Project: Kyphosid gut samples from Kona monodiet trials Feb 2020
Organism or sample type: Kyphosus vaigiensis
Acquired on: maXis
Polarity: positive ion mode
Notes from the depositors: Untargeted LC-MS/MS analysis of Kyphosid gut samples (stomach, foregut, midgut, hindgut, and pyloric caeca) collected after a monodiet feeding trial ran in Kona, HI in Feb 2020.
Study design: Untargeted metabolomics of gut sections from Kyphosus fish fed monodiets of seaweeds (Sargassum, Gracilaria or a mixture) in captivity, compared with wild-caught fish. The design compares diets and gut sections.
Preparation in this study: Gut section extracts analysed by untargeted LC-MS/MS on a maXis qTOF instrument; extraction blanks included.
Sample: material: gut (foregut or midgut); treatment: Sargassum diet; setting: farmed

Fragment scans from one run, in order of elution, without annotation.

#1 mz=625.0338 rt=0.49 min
477.9882 (44), 540.0065 (120), 558.0168 (38), 622.0288 (999), 623.0312 (180)

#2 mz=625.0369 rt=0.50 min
477.9891 (45), 540.0067 (130), 558.0165 (39), 622.0291 (999), 623.0320 (189)

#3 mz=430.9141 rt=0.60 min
90.9677 (728), 158.9590 (999), 164.9177 (99), 168.9589 (30), 199.9896 (38), 226.9479 (448)

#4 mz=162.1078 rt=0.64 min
85.0191 (293), 100.1045 (60), 102.0836 (512), 103.0313 (254), 103.0837 (44), 116.0627 (56), 144.0968 (64), 162.1072 (999)

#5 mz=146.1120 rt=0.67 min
84.0350 (236), 84.0714 (173), 85.0398 (24), 85.0751 (27), 87.0347 (403), 88.0385 (24), 91.0456 (36), 144.0968 (257), 146.1122 (999)

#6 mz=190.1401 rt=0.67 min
84.0715 (171), 85.0557 (316), 95.0402 (54), 100.0120 (40), 144.1326 (999), 145.1359 (70), 190.1402 (872)

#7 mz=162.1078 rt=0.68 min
83.0395 (48), 84.0353 (142), 85.0187 (287), 91.0454 (41), 92.0080 (37), 102.0824 (327), 103.0311 (359), 116.0631 (151), 117.0673 (38), 119.0391 (39), 120.0034 (225), 144.0956 (100), 162.1070 (999)

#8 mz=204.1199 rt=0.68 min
84.0714 (42), 85.0191 (999), 86.0233 (31), 86.0506 (64), 102.0292 (114), 118.0251 (138), 120.0037 (70), 129.0719 (38), 138.0480 (35), 144.0966 (149), 145.0453 (37), 204.1202 (44)

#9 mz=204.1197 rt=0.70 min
84.0714 (92), 85.0188 (999), 86.0228 (38), 86.0508 (83), 102.0282 (99), 118.0259 (140), 120.0036 (87), 138.0497 (50), 144.0606 (35), 144.0956 (100), 204.1183 (44)

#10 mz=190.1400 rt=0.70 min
84.0716 (253), 85.0189 (72), 85.0550 (255), 100.0130 (126), 100.9976 (35), 136.9208 (56), 144.1327 (999), 145.1349 (95), 190.1400 (962)

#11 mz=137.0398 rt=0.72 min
76.0081 (25), 82.0307 (112), 92.0154 (120), 94.0308 (200), 106.9390 (32), 110.0273 (694), 111.0285 (45), 112.0318 (165), 118.9134 (30), 119.0281 (754), 120.0118 (34), 120.0309 (49), 137.0399 (999)

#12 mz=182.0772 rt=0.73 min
91.0454 (999), 92.0502 (50), 94.0208 (76), 95.0407 (365), 97.9588 (47), 103.0453 (35), 107.0406 (127), 109.0572 (36), 112.0324 (152), 113.9547 (35), 118.0572 (43), 119.0423 (562), 120.0470 (47), 123.0374 (379), 136.0693 (519), 138.9588 (45), 147.0371 (42), 156.9723 (41)

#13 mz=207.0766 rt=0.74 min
85.0224 (58), 86.0506 (658), 98.9669 (84), 102.0291 (591), 116.9787 (110), 118.0253 (999), 119.0270 (57), 120.0039 (579), 120.9449 (72), 138.9578 (84), 153.0347 (56), 154.9368 (56), 156.9689 (183), 160.0426 (70), 162.0187 (78), 174.9816 (167), 176.9814 (59), 195.0333 (109)

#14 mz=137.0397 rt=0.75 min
82.0311 (60), 83.0131 (22), 91.0439 (32), 92.0156 (105), 92.9986 (25), 94.0301 (188), 106.9378 (25), 110.0275 (514), 112.0324 (110), 118.9130 (35), 119.0282 (715), 120.0118 (45), 120.0310 (76), 137.0399 (999)

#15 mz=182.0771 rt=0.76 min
91.0458 (999), 94.0203 (83), 95.0402 (416), 97.9605 (100), 107.0422 (182), 112.0327 (134), 113.9564 (86), 118.0577 (119), 118.9350 (63), 119.0418 (397), 120.0436 (62), 123.0371 (323), 124.9927 (66), 131.0133 (77), 136.0696 (614), 147.0396 (70), 156.9708 (106), 174.9829 (83)

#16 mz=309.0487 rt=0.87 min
100.9827 (999), 118.9949 (246), 128.9791 (969), 137.0045 (64), 145.0099 (167), 146.9904 (829), 149.0075 (58), 163.0223 (66), 165.0015 (852), 173.0069 (532), 183.0145 (653), 191.0186 (526), 193.0011 (62), 209.0293 (371), 214.9966 (56), 219.0149 (179), 237.0262 (274), 255.0371 (115)

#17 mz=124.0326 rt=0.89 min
78.0238 (696), 79.0300 (106), 80.0397 (707), 81.0413 (35), 96.0355 (275), 97.0400 (25), 106.0204 (49), 111.0239 (55), 112.0329 (25), 124.0326 (999)

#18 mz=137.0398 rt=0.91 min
82.0301 (113), 92.0155 (123), 94.0303 (194), 110.0272 (662), 111.0296 (45), 112.0319 (141), 119.0282 (755), 120.0125 (44), 120.0303 (54), 137.0396 (999)

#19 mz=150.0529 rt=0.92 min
80.9983 (39), 82.0313 (60), 83.0142 (34), 108.0118 (57), 110.0274 (999), 135.0249 (38), 136.0081 (377)

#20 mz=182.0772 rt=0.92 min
77.0289 (38), 91.0454 (999), 92.0486 (51), 95.0405 (386), 103.0462 (36), 107.0412 (158), 118.0579 (60), 119.0421 (531), 120.0461 (39), 123.0371 (386), 136.0695 (511), 137.0728 (40), 147.0383 (57)

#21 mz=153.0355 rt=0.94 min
80.9991 (116), 82.0303 (100), 108.0116 (45), 110.0272 (999), 111.0302 (46), 136.0080 (418), 137.0106 (38), 153.0358 (133)

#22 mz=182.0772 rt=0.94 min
77.0289 (30), 91.0453 (999), 92.0489 (61), 95.0404 (416), 103.0462 (37), 107.0414 (179), 109.0572 (44), 118.0579 (76), 119.0421 (651), 120.0456 (47), 123.0371 (479), 124.0400 (32), 136.0696 (642), 137.0725 (43), 147.0390 (71)

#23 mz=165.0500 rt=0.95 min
77.0293 (192), 84.9496 (92), 91.0454 (660), 92.0491 (48), 94.0327 (93), 95.0400 (999), 96.0438 (33), 103.0467 (74), 105.0372 (159), 109.0570 (73), 110.0244 (71), 119.0419 (363), 120.0476 (52), 120.0708 (51), 123.0371 (321), 124.0422 (48), 147.0388 (79), 149.0410 (61)

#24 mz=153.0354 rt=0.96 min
80.9992 (113), 82.0303 (76), 108.0121 (64), 110.0272 (999), 111.0284 (64), 135.0244 (51), 136.0081 (429), 153.0344 (135)

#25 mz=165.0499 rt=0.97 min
77.0282 (165), 84.0707 (52), 84.9492 (191), 91.0453 (262), 92.0492 (71), 94.0314 (95), 95.0409 (999), 96.0459 (66), 103.0467 (59), 105.0369 (62), 109.0570 (77), 119.0421 (329), 120.0467 (67), 121.0433 (72), 123.0368 (590), 124.0404 (85), 147.0375 (87), 149.0394 (107)

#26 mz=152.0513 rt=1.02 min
82.0304 (87), 86.9839 (88), 107.0262 (89), 110.0274 (329), 111.0303 (55), 134.0406 (93), 135.0237 (999), 136.0081 (88), 152.0525 (293)

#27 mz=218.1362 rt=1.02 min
84.0714 (143), 85.0190 (999), 110.9664 (79), 114.0296 (63), 129.0708 (42), 144.0967 (261), 145.1000 (43), 159.0582 (57), 160.0374 (43), 174.9884 (54)

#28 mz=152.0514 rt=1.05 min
80.0138 (38), 88.9804 (36), 90.9066 (53), 100.9273 (58), 102.9437 (107), 104.9595 (115), 106.8842 (80), 110.0279 (429), 119.9841 (106), 122.9165 (197), 128.0390 (36), 133.0439 (41), 134.0403 (38), 135.0239 (999), 136.0270 (82), 152.0504 (182)

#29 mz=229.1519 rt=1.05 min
96.0719 (88), 113.0007 (49), 114.0485 (64), 114.0828 (62), 142.0806 (750), 143.0827 (57), 179.0180 (53), 229.1526 (999)

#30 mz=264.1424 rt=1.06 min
85.0182 (62), 86.0871 (74), 87.0231 (91), 98.0871 (74), 99.0346 (77), 126.0469 (53), 128.1006 (78), 131.0516 (190), 132.0972 (51), 136.0575 (173), 144.0602 (41), 154.0431 (46), 172.0573 (51), 182.1132 (322), 200.1243 (999), 201.1272 (143), 228.1199 (247), 246.1308 (66)

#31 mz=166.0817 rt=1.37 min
77.0293 (59), 79.0458 (72), 84.9500 (120), 93.0611 (55), 103.0460 (665), 104.0483 (92), 120.0746 (999), 121.0777 (107), 164.0873 (44)

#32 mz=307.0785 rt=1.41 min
97.0204 (80), 135.0245 (327), 136.0569 (742), 150.0716 (54), 152.0509 (999), 213.1216 (61)

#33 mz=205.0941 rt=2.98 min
91.0446 (78), 115.0470 (212), 116.0517 (48), 117.0508 (123), 118.0577 (999), 119.0604 (74), 130.0591 (151), 132.0742 (231), 142.0593 (198), 143.0667 (350), 144.0747 (315), 145.0770 (40), 146.0540 (690), 147.0594 (63), 159.0865 (103), 160.0711 (37), 170.0561 (128), 188.0661 (116)

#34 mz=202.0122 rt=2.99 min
91.0438 (78), 115.0478 (235), 117.0511 (177), 118.0581 (715), 130.0584 (139), 132.0733 (281), 142.0586 (194), 143.0669 (470), 144.0748 (471), 146.0540 (999), 158.0859 (55), 159.0863 (86), 160.0669 (53), 160.9873 (74), 170.0558 (224), 176.9776 (62), 178.9968 (76), 188.0642 (64)

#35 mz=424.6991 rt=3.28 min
101.0623 (56), 103.0450 (52), 115.0781 (40), 120.0739 (999), 121.0771 (93), 136.0695 (237), 143.1129 (37), 158.0902 (36), 173.0504 (75), 175.1138 (138), 185.0972 (34), 191.1128 (147), 212.1358 (70), 255.1441 (266), 256.1440 (57), 272.1741 (71), 288.0788 (69), 343.2087 (183)

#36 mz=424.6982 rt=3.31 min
103.0449 (39), 120.0738 (999), 121.0780 (77), 136.0690 (144), 140.0755 (50), 143.1122 (32), 158.0871 (47), 173.0493 (33), 175.1138 (78), 191.1132 (88), 255.1425 (209), 272.1700 (84), 288.0821 (76), 343.2090 (180), 344.2112 (32)

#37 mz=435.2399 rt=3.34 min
84.0347 (141), 102.0460 (186), 129.0951 (191), 140.0646 (419), 141.0959 (167), 147.1073 (165), 168.0607 (381), 169.0932 (252), 183.1471 (255), 185.0876 (162), 203.0996 (999), 204.1024 (158), 211.1411 (225), 226.1505 (149), 231.0947 (475), 244.1629 (903), 325.1870 (255), 358.2070 (287)

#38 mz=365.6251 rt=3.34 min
84.0348 (108), 86.0878 (65), 102.0454 (94), 110.0625 (127), 120.0371 (168), 120.0742 (182), 129.0943 (66), 130.0428 (195), 136.0690 (136), 148.0334 (150), 149.0540 (70), 160.0594 (57), 163.0515 (125), 168.0623 (110), 178.0687 (999), 179.0725 (142), 223.1033 (55), 297.1063 (72)

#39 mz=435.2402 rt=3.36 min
102.0470 (131), 110.0635 (145), 140.0646 (475), 141.0961 (140), 147.1072 (174), 168.0606 (180), 169.0941 (185), 183.1455 (303), 185.0881 (168), 203.0992 (999), 204.1024 (128), 211.1404 (281), 231.0948 (433), 244.1635 (665), 264.1695 (136), 325.1852 (291), 341.1826 (118), 358.2066 (149)

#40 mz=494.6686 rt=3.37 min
84.0340 (82), 102.0478 (104), 120.0381 (96), 120.0743 (142), 129.0588 (139), 130.0436 (192), 148.0560 (108), 168.0605 (277), 177.0972 (115), 178.0685 (999), 179.0688 (108), 184.0678 (105), 196.0585 (95), 214.0677 (151), 223.1047 (75), 241.0789 (85), 297.1066 (171), 321.1516 (91)

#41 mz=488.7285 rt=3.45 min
86.0888 (55), 101.0634 (46), 120.0740 (999), 121.0775 (115), 129.0612 (55), 173.0525 (49), 175.1140 (126), 177.0982 (88), 205.0942 (52), 217.1366 (44), 230.1495 (45), 255.1421 (325), 272.1722 (76), 276.1324 (132), 288.0796 (108), 343.2077 (264), 344.2118 (57), 458.2328 (145)

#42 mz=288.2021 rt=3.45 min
84.0355 (47), 86.0881 (66), 110.0614 (54), 120.0020 (70), 120.0372 (45), 122.0162 (857), 123.0192 (94), 126.0298 (140), 130.0794 (65), 147.1066 (45), 148.0329 (96), 152.0472 (35), 166.0454 (999), 167.0471 (113), 175.1142 (51), 178.0682 (34), 196.0386 (36), 198.0215 (33)

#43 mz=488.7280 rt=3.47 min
103.0467 (57), 115.0803 (41), 120.0737 (999), 121.0772 (108), 129.0973 (41), 140.0756 (47), 145.0552 (40), 158.0857 (40), 175.1142 (109), 177.0989 (170), 205.0938 (60), 219.1100 (46), 255.1439 (228), 272.1690 (55), 276.1320 (71), 343.2069 (228), 344.2059 (59), 458.2378 (108)

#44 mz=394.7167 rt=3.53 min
86.0872 (518), 110.0644 (127), 115.0779 (132), 116.0642 (99), 120.0747 (114), 129.0983 (177), 136.0553 (844), 143.1116 (105), 156.0714 (92), 158.0874 (211), 173.0535 (184), 173.1244 (999), 174.1288 (113), 175.1146 (198), 229.1246 (94), 243.0861 (112), 297.1493 (116), 359.1441 (99)

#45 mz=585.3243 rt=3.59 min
86.0862 (163), 157.0930 (999), 158.0950 (130), 173.1237 (132), 183.1449 (470), 185.0875 (729), 211.1392 (287), 264.1301 (159), 282.1454 (487), 283.1430 (113), 367.2325 (183), 395.2302 (286), 396.2319 (125), 401.2351 (186), 496.2746 (127), 498.2902 (367), 499.2964 (123), 585.3210 (305)

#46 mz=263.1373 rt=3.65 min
103.0455 (116), 116.0623 (107), 120.0735 (999), 130.0584 (55), 170.9086 (54)

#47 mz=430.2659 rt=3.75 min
84.0347 (220), 86.0872 (822), 101.0626 (125), 120.0749 (115), 129.0589 (238), 129.0956 (109), 141.0591 (157), 152.1015 (128), 169.1288 (207), 189.1195 (199), 196.1405 (822), 197.1250 (999), 198.1268 (109), 199.1760 (190), 214.1517 (867), 224.1378 (318), 242.1470 (146), 412.2539 (126)

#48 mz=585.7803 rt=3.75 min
86.0864 (141), 87.0452 (141), 110.0634 (386), 120.0737 (999), 121.0765 (161), 129.0963 (274), 166.0810 (164), 182.1243 (138), 183.1093 (342), 200.0664 (199), 200.1369 (244), 213.0823 (233), 311.1698 (251), 330.6572 (187), 420.2377 (154), 421.2206 (208), 449.2193 (209), 466.2397 (146)

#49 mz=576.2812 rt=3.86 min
86.0871 (787), 146.0581 (320), 147.0700 (185), 159.0721 (334), 176.0984 (243), 212.0992 (201), 214.0792 (235), 228.1311 (486), 229.1150 (254), 239.0631 (389), 256.0912 (583), 273.1182 (999), 274.1216 (194), 287.1396 (290), 290.1441 (611), 298.1375 (255), 316.1515 (185), 386.2046 (264)

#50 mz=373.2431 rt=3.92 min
83.0519 (96), 84.0351 (230), 86.0868 (799), 120.0713 (145), 129.0591 (155), 129.0940 (75), 132.0951 (180), 141.0589 (100), 152.1007 (95), 157.1296 (66), 169.1282 (104), 196.1410 (999), 197.1256 (852), 214.1520 (385), 224.1357 (225), 242.1481 (175), 245.1837 (110), 355.2324 (117)

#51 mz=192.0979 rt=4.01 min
106.0564 (48), 107.0426 (58), 107.0659 (55), 108.0726 (223), 132.0781 (65), 134.0535 (320), 135.0365 (45), 139.0580 (75), 149.0781 (181), 150.0853 (534), 151.0873 (45), 164.0654 (100), 175.0891 (38), 181.0704 (254), 192.0988 (999)

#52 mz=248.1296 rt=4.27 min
81.0596 (30), 88.9964 (122), 97.0916 (46), 109.0938 (182), 127.1050 (62), 159.0787 (999), 160.0811 (105), 161.0924 (31)

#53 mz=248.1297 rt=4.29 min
88.9964 (173), 109.0924 (51), 118.0575 (62), 127.1054 (59), 130.0609 (66), 132.0739 (128), 144.0719 (60), 146.0562 (144), 159.0794 (999), 160.0858 (90)

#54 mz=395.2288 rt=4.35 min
86.0874 (308), 120.0733 (999), 121.0770 (126), 143.1121 (408), 157.0919 (329), 167.0779 (549), 171.1084 (252), 173.1232 (96), 175.1049 (151), 182.0441 (53), 185.0882 (332), 217.1291 (130), 245.1244 (204), 280.1645 (219), 298.1722 (86), 314.1496 (303), 318.1790 (109), 332.1568 (92)

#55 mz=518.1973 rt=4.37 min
86.0874 (186), 104.0453 (57), 119.0405 (57), 120.0746 (89), 129.0954 (50), 136.0690 (999), 137.0724 (83), 143.1133 (277), 146.0568 (58), 171.1086 (152), 182.0767 (65), 187.1399 (91), 215.1349 (139), 233.1465 (219), 272.1585 (48), 284.1917 (50), 345.1427 (45), 346.2299 (49)

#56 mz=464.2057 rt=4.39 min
86.0865 (255), 104.0989 (167), 105.1035 (72), 110.0638 (64), 120.0734 (234), 124.9924 (87), 131.0798 (58), 146.9791 (91), 184.0699 (999), 188.0696 (55), 201.1260 (69), 282.1725 (53), 405.1644 (152)

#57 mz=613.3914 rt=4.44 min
86.0873 (98), 136.0697 (70), 141.0951 (57), 159.0851 (36), 169.0950 (57), 173.1235 (331), 184.0680 (86), 199.1766 (51), 201.1192 (524), 202.1227 (67), 229.1185 (43), 229.1519 (999), 230.1542 (109), 269.1858 (62), 300.1901 (136), 314.2066 (421), 315.2079 (57), 385.2434 (72)

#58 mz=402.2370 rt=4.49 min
86.0861 (157), 120.0736 (999), 121.0762 (106), 143.1123 (699), 157.0915 (381), 162.1081 (97), 167.0770 (530), 168.0800 (88), 171.1081 (313), 173.1253 (91), 185.0879 (375), 189.1194 (176), 245.1289 (171), 270.1784 (197), 280.1644 (127), 314.1505 (237), 318.1771 (114), 332.1600 (146)

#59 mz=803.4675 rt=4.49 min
120.0744 (393), 171.1086 (336), 185.0891 (428), 270.1791 (235), 280.1641 (670), 298.1748 (999), 314.1502 (193), 318.1812 (373), 332.1606 (232), 397.2445 (576), 427.2356 (217), 486.2923 (975), 487.2941 (305), 597.3409 (396), 615.3492 (361), 633.3599 (252), 714.4194 (254), 803.4622 (271)

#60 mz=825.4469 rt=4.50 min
86.0863 (14), 120.0733 (14), 130.0621 (10), 133.0545 (7), 183.1511 (13), 187.1067 (7), 211.1395 (18), 215.1389 (15), 228.1299 (8), 229.1516 (16), 284.1941 (9), 355.2236 (7), 486.2578 (9), 508.2790 (15), 599.3320 (12), 610.3460 (10), 807.4351 (13), 825.4472 (999)

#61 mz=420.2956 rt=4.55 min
100.1036 (26), 120.0732 (31), 144.0953 (76), 149.1244 (22), 236.1465 (141), 418.2797 (210), 420.2958 (999)

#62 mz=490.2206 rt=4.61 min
86.0885 (108), 104.0996 (191), 120.0729 (92), 124.9936 (90), 136.0681 (70), 169.0974 (60), 184.0697 (999), 185.1594 (66), 201.1195 (63), 213.1550 (129), 215.1355 (55), 223.1007 (51), 263.1381 (57), 289.1450 (49), 472.2032 (49), 490.2167 (59)

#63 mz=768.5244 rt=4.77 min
86.0861 (91), 185.0890 (302), 199.1779 (209), 201.1206 (91), 227.1720 (384), 245.1835 (154), 280.1648 (314), 298.1744 (326), 332.2197 (78), 340.2567 (121), 383.2664 (96), 411.2611 (134), 429.2696 (999), 430.2710 (205), 542.3553 (208), 543.3589 (81), 637.4271 (86), 768.5211 (109)

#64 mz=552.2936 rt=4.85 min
86.0873 (49), 104.0993 (293), 124.9930 (35), 184.0695 (999), 185.0726 (63), 258.1072 (39), 277.1791 (40), 534.2817 (94), 535.2835 (34), 552.2927 (326)

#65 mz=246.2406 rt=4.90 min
88.0665 (150), 106.0780 (168), 184.2020 (27), 202.2125 (41), 228.2309 (239), 229.2315 (34), 246.2405 (999)

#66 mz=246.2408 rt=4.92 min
88.0675 (152), 102.0824 (79), 106.0785 (161), 202.2124 (35), 228.2293 (189), 229.2334 (26), 246.2401 (999)

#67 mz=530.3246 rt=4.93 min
138.0154 (156), 149.1260 (65), 156.0270 (999), 158.0238 (52), 161.1286 (81), 175.1430 (90), 201.1604 (160), 215.1764 (137), 238.0726 (133), 318.1367 (51), 321.2572 (126), 339.2680 (268), 340.2704 (88), 494.2926 (590), 495.2962 (200), 496.2952 (62), 512.3208 (83), 530.3319 (354)

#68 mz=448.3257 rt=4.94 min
144.0937 (96), 177.1600 (57), 207.0967 (49), 236.1459 (120), 446.3148 (91), 448.3255 (999)

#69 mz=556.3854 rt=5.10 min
184.0693 (139), 236.1485 (60), 275.2355 (61), 303.2297 (88), 538.3745 (999), 539.3779 (332), 540.3785 (94), 556.3834 (415)

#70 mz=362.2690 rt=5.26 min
104.9600 (29), 121.0929 (9), 122.9730 (19), 130.0694 (7), 136.1035 (7), 162.0877 (48), 176.1049 (30), 177.1121 (9), 191.1267 (38), 192.1326 (10), 205.1414 (8), 206.1448 (8), 306.2445 (13), 307.2452 (7), 345.1790 (41), 346.1829 (7), 360.2531 (9), 362.2685 (999)

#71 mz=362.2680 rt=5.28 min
95.0794 (14), 102.9442 (16), 104.9595 (40), 122.9708 (29), 162.0877 (64), 176.1031 (50), 177.1130 (12), 178.1163 (13), 191.1283 (12), 205.1400 (13), 306.2420 (21), 345.1737 (44), 346.1812 (12), 362.2684 (999)

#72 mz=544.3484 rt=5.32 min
100.1046 (18), 137.0537 (47), 144.0964 (45), 156.0262 (14), 184.0696 (17), 231.1741 (16), 236.1465 (40), 277.1801 (32), 278.1812 (16), 373.2084 (16), 391.2162 (22), 447.2455 (25), 494.2946 (19), 512.3234 (272), 513.3243 (86), 514.3228 (26), 527.2096 (18), 544.3485 (999)

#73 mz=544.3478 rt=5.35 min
100.1025 (22), 137.0542 (25), 144.0962 (23), 156.0264 (29), 178.0098 (17), 184.0679 (18), 231.1726 (18), 236.1460 (70), 249.1821 (25), 277.1768 (27), 373.2030 (16), 391.2176 (19), 447.2430 (29), 494.2935 (31), 512.3242 (270), 513.3278 (60), 514.3259 (20), 544.3486 (999)

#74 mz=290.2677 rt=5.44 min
88.0669 (165), 91.0462 (46), 105.0616 (40), 118.0801 (114), 119.0790 (42), 124.9942 (60), 129.0654 (35), 133.0953 (65), 242.2449 (999), 243.2476 (129), 272.2599 (55), 290.2663 (332)
